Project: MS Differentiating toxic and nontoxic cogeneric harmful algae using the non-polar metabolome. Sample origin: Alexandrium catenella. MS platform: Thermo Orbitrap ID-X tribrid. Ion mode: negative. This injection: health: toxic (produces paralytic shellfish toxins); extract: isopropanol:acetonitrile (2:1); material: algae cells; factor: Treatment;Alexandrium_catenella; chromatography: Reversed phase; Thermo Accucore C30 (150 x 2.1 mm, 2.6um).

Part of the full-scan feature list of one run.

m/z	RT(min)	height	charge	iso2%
850.569	4.30	1.1e5	1	-
242.987	4.30	1.1e5	-	-
758.488	4.30	1.1e5	-	-
664.516	4.30	9.6e4	-	-
1765.951	4.30	9.1e4	-	-
565.047	4.30	8.9e4	-	-
1121.334	4.30	8.9e4	-	-
874.530	4.30	8.7e4	1	-
1004.655	4.30	8.7e4	-	-
997.648	4.31	5.3e5	1	30
688.492	4.31	4.0e5	1	-
663.495	4.31	2.3e5	1	-
968.541	4.31	2.2e5	1	-
844.535	4.31	1.4e5	-	-
681.542	4.31	1.4e5	-	-
1241.726	4.31	1.2e5	1	-
212.911	4.31	1.1e5	-	-
473.005	4.31	1.1e5	-	-
666.456	4.32	1.2e5	1	-
384.356	4.32	1.0e5	-	-
250.995	4.32	9.5e4	-	-
341.145	4.32	9.0e4	-	-
549.018	4.32	8.8e4	-	-
699.516	4.33	3.0e5	1	16
866.600	4.33	1.8e5	1	-
355.019	4.33	1.7e5	-	-
866.564	4.33	1.0e5	1	-
1003.652	4.33	9.0e4	-	-
479.091	4.33	8.8e4	-	-
283.001	4.33	8.6e4	-	-
767.504	4.34	2.7e5	1	-
769.547	4.34	1.9e5	1	-
813.494	4.34	1.7e5	1	-
611.452	4.34	1.4e5	-	-
755.532	4.34	1.4e5	1	-
521.470	4.34	1.3e5	-	-
268.986	4.34	1.1e5	-	-
747.477	4.35	5.3e5	-	-
633.485	4.35	3.1e5	-	-
194.989	4.35	9.8e4	-	-
891.546	4.35	8.7e4	-	-
1035.643	4.35	8.6e4	-	-
933.539	4.37	2.6e5	1	20
293.176	4.37	2.4e5	1	-
869.500	4.37	1.1e5	1	-
920.572	4.37	1.1e5	-	-
871.483	4.38	4.8e5	1	18
588.499	4.38	4.5e5	-	-
852.584	4.38	3.8e5	1	18
725.532	4.38	2.2e5	1	-
391.001	4.38	1.5e5	-	-
525.454	4.38	1.4e5	-	-
839.510	4.38	1.1e5	1	-
483.454	4.38	1.1e5	-	-
230.986	4.38	8.5e4	-	-
916.583	4.39	4.5e5	1	19
299.099	4.39	4.4e5	1	-
589.501	4.39	3.7e5	-	-
757.505	4.39	3.6e5	1	-
564.463	4.39	2.7e5	-	-
345.104	4.39	2.7e5	-	-
719.452	4.39	2.6e5	1	-
743.532	4.39	2.6e5	1	-
800.516	4.39	2.2e5	-	-
533.043	4.39	9.2e4	-	-
501.036	4.39	8.4e4	-	-
849.534	4.39	8.4e4	1	-
553.494	4.40	5.3e5	1	-
836.581	4.40	3.1e5	1	16
351.008	4.40	8.4e4	-	-
650.468	4.41	3.9e5	1	-
1027.566	4.41	3.7e5	1	27
915.546	4.41	1.5e5	1	-
784.496	4.41	1.2e5	-	-
766.505	4.41	9.6e4	-	-
667.472	4.41	9.1e4	-	-
1018.653	4.41	9.0e4	-	-
876.552	4.42	4.0e5	1	-
660.501	4.42	3.2e5	1	35
746.488	4.42	2.9e5	1	-
1185.994	4.42	2.4e5	1	37
772.522	4.42	2.2e5	-	-
1167.987	4.42	2.1e5	1	33
774.479	4.42	1.3e5	1	-
731.522	4.42	1.2e5	-	-
367.264	4.42	1.2e5	-	-
770.480	4.42	1.2e5	-	-
734.499	4.42	1.1e5	-	-
1099.664	4.42	9.3e4	-	-
616.492	4.42	8.6e4	-	-
815.506	4.43	3.8e5	1	-
689.511	4.43	1.6e5	-	-
910.590	4.43	1.4e5	-	-
469.030	4.43	1.2e5	-	-
1043.561	4.44	1.1e5	1	-
883.493	4.44	9.9e4	-	-
401.005	4.44	9.8e4	-	-
633.035	4.44	8.9e4	-	-
985.519	4.45	3.9e5	1	21
767.532	4.45	2.1e5	1	-
636.277	4.45	2.1e5	-	-
724.402	4.46	8.7e4	-	-
1213.984	4.47	2.2e5	1	38
1576.093	4.47	9.1e4	1	56
798.537	4.47	5.2e5	1	-
688.425	4.47	2.2e5	1	-
728.514	4.47	1.4e5	-	-
802.560	4.47	1.3e5	-	-
706.436	4.47	1.3e5	1	-
871.465	4.47	1.1e5	-	-
902.567	4.48	5.0e5	1	15
485.274	4.48	3.2e5	-	-
837.529	4.48	2.7e5	1	27
1522.059	4.48	2.5e5	1	46
1548.076	4.48	2.3e5	1	41
1074.781	4.48	2.0e5	1	-
231.932	4.48	1.8e5	-	-
439.252	4.48	1.6e5	-	-
762.529	4.48	1.3e5	-	-
1017.650	4.48	1.2e5	-	-
801.527	4.48	1.0e5	-	-
1193.667	4.48	1.0e5	-	-
819.530	4.49	4.7e5	1	22
602.455	4.49	3.6e5	1	40
863.545	4.49	3.4e5	1	27
1080.634	4.49	2.4e5	1	24
1341.021	4.49	1.5e5	1	-
170.833	4.49	1.4e5	-	-
529.281	4.49	1.3e5	-	-
882.512	4.49	1.2e5	-	-
961.642	4.49	1.1e5	-	-
666.404	4.51	3.3e5	1	-
765.483	4.51	3.0e5	1	-
991.634	4.51	1.6e5	1	28
590.446	4.51	1.4e5	-	-
941.561	4.51	1.3e5	-	-
978.640	4.51	1.1e5	-	-
479.352	4.51	1.1e5	-	-
960.629	4.51	1.0e5	-	-
814.569	4.51	9.8e4	-	-
1603.174	4.51	9.0e4	-	-
1027.566	4.52	4.5e5	1	17
1067.633	4.52	4.3e5	1	33
1155.987	4.52	2.8e5	1	30
772.454	4.52	2.7e5	-	-
523.359	4.52	2.7e5	1	-
159.975	4.52	2.5e5	-	-
679.433	4.52	2.3e5	1	-
505.351	4.52	2.2e5	-	-
933.539	4.52	2.1e5	1	-
739.516	4.52	1.7e5	-	-
737.498	4.52	1.6e5	1	28
674.464	4.52	1.6e5	-	-
731.558	4.52	1.3e5	1	-
846.535	4.52	1.3e5	-	-
847.538	4.52	1.2e5	-	-
522.363	4.52	1.2e5	-	-
965.618	4.52	1.1e5	-	-
917.618	4.52	1.0e5	1	-
977.636	4.52	1.0e5	-	-
549.359	4.52	9.9e4	-	-
579.482	4.52	9.8e4	-	-
631.458	4.52	9.5e4	-	-
963.603	4.52	9.5e4	1	-
937.587	4.52	9.4e4	-	-
991.581	4.52	9.3e4	-	-
634.466	4.52	9.2e4	-	-
933.610	4.52	8.6e4	-	-
771.451	4.53	3.3e5	-	-
583.038	4.53	9.4e4	-	-
657.473	4.54	3.7e5	1	-
862.597	4.54	1.2e5	1	-
997.519	4.54	9.6e4	-	-
521.470	4.54	9.4e4	-	-
451.039	4.54	8.8e4	-	-
1104.794	4.54	8.6e4	-	-
351.008	4.54	8.4e4	-	-
781.519	4.55	3.4e5	1	-
845.546	4.55	3.3e5	1	-
815.514	4.55	2.3e5	1	-
1178.955	4.55	1.7e5	1	-
959.626	4.55	1.2e5	-	-
795.563	4.55	1.1e5	1	-
1099.273	4.56	4.9e5	1	76
840.582	4.56	1.3e5	1	-
761.494	4.57	4.3e5	-	-
700.484	4.57	2.8e5	-	-
703.503	4.57	2.0e5	1	-
769.468	4.57	1.0e5	1	-
497.025	4.57	8.5e4	-	-
675.465	4.58	1.9e5	1	-
1295.024	4.58	1.3e5	1	-
1601.167	4.58	1.2e5	1	-
1139.729	4.58	1.0e5	1	-
483.009	4.58	9.1e4	-	-
827.510	4.59	1.4e5	1	-
690.493	4.59	1.4e5	1	-
965.493	4.59	9.2e4	1	-
445.012	4.59	8.8e4	-	-
701.547	4.59	8.8e4	-	-
1502.086	4.60	2.5e5	1	53
683.477	4.60	2.0e5	-	-
790.532	4.60	1.8e5	1	-
909.517	4.60	1.4e5	1	-
1839.189	4.61	1.8e5	1	48
592.494	4.61	1.4e5	1	-
798.610	4.62	2.6e5	1	-
1132.627	4.63	3.3e5	1	32
736.483	4.63	2.1e5	1	-
710.496	4.63	1.3e5	-	-
830.564	4.63	1.3e5	1	-
612.476	4.63	1.3e5	1	37
218.989	4.63	9.4e4	-	-
789.529	4.64	8.6e4	-	-
578.479	4.65	2.1e5	1	-
867.545	4.65	1.1e5	1	-
852.584	4.67	1.0e5	-	-
977.651	4.67	8.6e4	1	-
849.574	4.68	2.1e5	1	-
788.495	4.68	1.2e5	1	-
676.513	4.69	1.6e5	1	-
1074.621	4.69	1.4e5	-	-
738.417	4.69	1.2e5	-	-
719.516	4.69	1.2e5	-	-
741.516	4.69	1.0e5	-	-
844.533	4.69	9.6e4	-	-
1714.168	4.69	9.5e4	1	-
781.524	4.69	8.4e4	-	-
1094.650	4.70	1.8e5	1	-
799.515	4.70	8.6e4	-	-
580.494	4.71	1.9e5	1	-
173.436	4.71	1.8e5	-	-
1817.551	4.71	1.3e5	1	-
778.479	4.71	9.5e4	-	-
336.993	4.71	8.9e4	-	-
760.504	4.72	5.3e5	1	-
600.453	4.72	4.3e5	1	-
703.527	4.72	2.8e5	1	-
1170.003	4.72	1.8e5	1	-
896.699	4.72	1.6e5	1	-
1656.162	4.72	1.6e5	1	-
748.446	4.72	1.6e5	-	-
811.519	4.72	1.5e5	1	-
635.500	4.72	1.4e5	-	-
1025.550	4.72	1.1e5	-	-
668.523	4.72	1.1e5	-	-
1043.561	4.72	1.0e5	-	-
1320.032	4.72	1.0e5	1	-
720.451	4.72	1.0e5	-	-
751.444	4.72	1.0e5	-	-
731.522	4.72	9.9e4	-	-
739.516	4.72	9.0e4	-	-
295.001	4.72	9.0e4	-	-
969.524	4.72	8.5e4	-	-
1347.055	4.72	2.8e5	1	40
673.520	4.72	2.8e5	1	90
784.496	4.72	2.2e5	1	-
780.521	4.72	2.1e5	-	-
656.506	4.72	1.6e5	1	-
1213.028	4.72	1.6e5	-	-
1097.880	4.72	1.5e5	1	-
997.555	4.72	1.5e5	1	-
1184.018	4.72	1.5e5	1	-
798.511	4.72	1.4e5	-	-
630.507	4.72	1.4e5	-	-
748.514	4.72	1.4e5	1	-
628.512	4.72	1.3e5	-	-
1207.042	4.72	1.3e5	-	-
567.007	4.72	1.1e5	-	-
706.480	4.72	1.0e5	-	-
619.019	4.72	9.8e4	-	-
643.846	4.72	9.3e4	-	-
1206.039	4.72	9.1e4	-	-
702.512	4.72	8.7e4	-	-
653.246	4.72	8.4e4	-	-
355.019	4.73	1.6e5	-	-
767.532	4.73	1.5e5	1	-
746.541	4.73	1.2e5	-	-
1075.625	4.73	9.7e4	-	-
565.011	4.73	8.8e4	-	-
669.436	4.74	2.2e5	1	-
173.435	4.74	2.1e5	-	-
937.611	4.74	1.6e5	1	-
837.535	4.74	1.2e5	-	-
1373.070	4.74	1.1e5	-	-
397.369	4.74	8.6e4	-	-
1100.992	4.75	1.3e5	1	-
368.998	4.75	9.8e4	-	-
745.574	4.75	8.4e4	-	-
514.460	4.76	2.6e5	1	-
351.008	4.76	9.6e4	-	-
609.451	4.76	8.5e4	-	-
681.506	4.77	1.3e5	1	-
569.022	4.77	1.1e5	-	-
247.000	4.77	8.7e4	-	-
485.005	4.77	8.6e4	-	-
939.911	4.78	3.3e5	1	23
373.010	4.78	1.9e5	-	-
924.657	4.78	1.4e5	1	-
1078.682	4.79	3.7e5	1	24
815.604	4.79	2.9e5	1	16
917.544	4.79	2.6e5	1	-
1403.414	4.79	1.7e5	-	-
878.567	4.79	1.6e5	1	-
677.480	4.79	1.5e5	1	-
789.556	4.79	1.4e5	-	-
437.023	4.79	1.3e5	-	-
646.505	4.79	1.2e5	2	-
1402.410	4.79	1.1e5	-	-
1146.669	4.79	1.1e5	-	-
273.017	4.79	9.7e4	-	-
627.465	4.79	9.2e4	-	-
194.989	4.79	9.2e4	-	-
209.004	4.79	8.6e4	-	-
1205.776	4.79	8.6e4	1	-
963.626	4.80	4.9e5	1	18
856.579	4.80	1.8e5	1	-
192.989	4.80	1.4e5	-	-
835.538	4.80	1.0e5	1	-
1000.665	4.80	1.0e5	1	-
567.510	4.80	8.8e4	-	-
975.955	4.81	2.6e5	1	-
291.008	4.81	1.5e5	-	-
788.553	4.82	5.0e5	-	-
1124.660	4.82	1.8e5	1	37
1036.646	4.82	1.4e5	-	-
547.022	4.82	8.7e4	-	-
904.583	4.83	2.4e5	1	-
843.526	4.83	1.2e5	1	-
820.317	4.83	1.0e5	-	-
401.005	4.83	9.9e4	-	-
499.020	4.83	9.6e4	-	-
590.515	4.83	9.3e4	-	-
704.508	4.84	2.8e5	1	-
591.471	4.84	2.3e5	1	-
821.546	4.84	2.5e5	1	-
1067.647	4.84	1.7e5	1	31
513.457	4.84	1.3e5	-	-
626.492	4.84	1.1e5	1	-
637.461	4.85	3.0e5	1	-
248.961	4.85	2.6e5	-	-
825.574	4.85	1.2e5	1	-
750.498	4.85	1.2e5	1	-
902.567	4.85	9.6e4	-	-
1035.643	4.86	2.0e5	-	-
212.911	4.87	1.8e5	-	-
387.026	4.87	1.3e5	-	-
835.594	4.88	4.5e5	1	13
847.561	4.89	3.7e5	1	-
773.534	4.90	2.2e5	1	-
423.007	4.90	1.5e5	-	-
351.008	4.91	8.5e4	-	-
866.600	4.92	1.1e5	1	-
1099.577	4.92	8.7e4	1	-
1206.862	4.93	3.1e5	1	39
997.555	4.93	2.1e5	1	-
738.498	4.93	1.4e5	1	-
593.082	4.93	1.4e5	-	-
368.999	4.93	1.1e5	-	-
200.859	4.93	9.0e4	-	-
967.508	4.94	3.1e5	1	28
1107.703	4.94	1.2e5	1	35
159.975	4.95	4.6e5	-	-
739.516	4.95	3.0e5	1	-
614.492	4.95	2.6e5	1	32
692.508	4.95	2.5e5	1	-
156.981	4.95	1.8e5	-	-
840.584	4.95	1.2e5	1	-
1175.630	4.95	1.1e5	1	-
176.998	4.95	9.1e4	-	-
555.007	4.95	8.7e4	-	-
365.342	4.96	1.4e5	-	-
960.679	4.96	1.4e5	1	-
580.494	4.96	1.3e5	1	-
1027.566	4.96	1.2e5	1	-
1017.650	4.96	1.0e5	1	-
653.480	4.96	3.5e5	1	-
652.484	4.96	1.0e5	-	-
721.468	4.96	1.0e5	-	-
881.561	4.97	4.6e5	1	17
949.549	4.97	9.2e4	1	-
845.546	4.97	9.0e4	-	-
397.889	4.97	8.7e4	-	-
803.545	4.98	2.8e5	1	35
927.551	4.98	1.3e5	1	-
1132.826	4.98	1.1e5	1	-
513.457	4.98	1.0e5	-	-
405.017	4.99	1.6e5	-	-
591.471	4.99	9.5e4	-	-
637.461	5.00	2.3e5	1	-
987.534	5.00	1.4e5	1	-
465.018	5.00	9.4e4	-	-
351.008	5.00	8.6e4	-	-
787.550	5.01	3.0e5	1	-
204.989	5.01	1.5e5	-	-
505.011	5.01	1.3e5	-	-
337.029	5.01	1.1e5	-	-
250.995	5.01	1.0e5	-	-
315.007	5.01	8.6e4	-	-
501.036	5.02	9.4e4	-	-
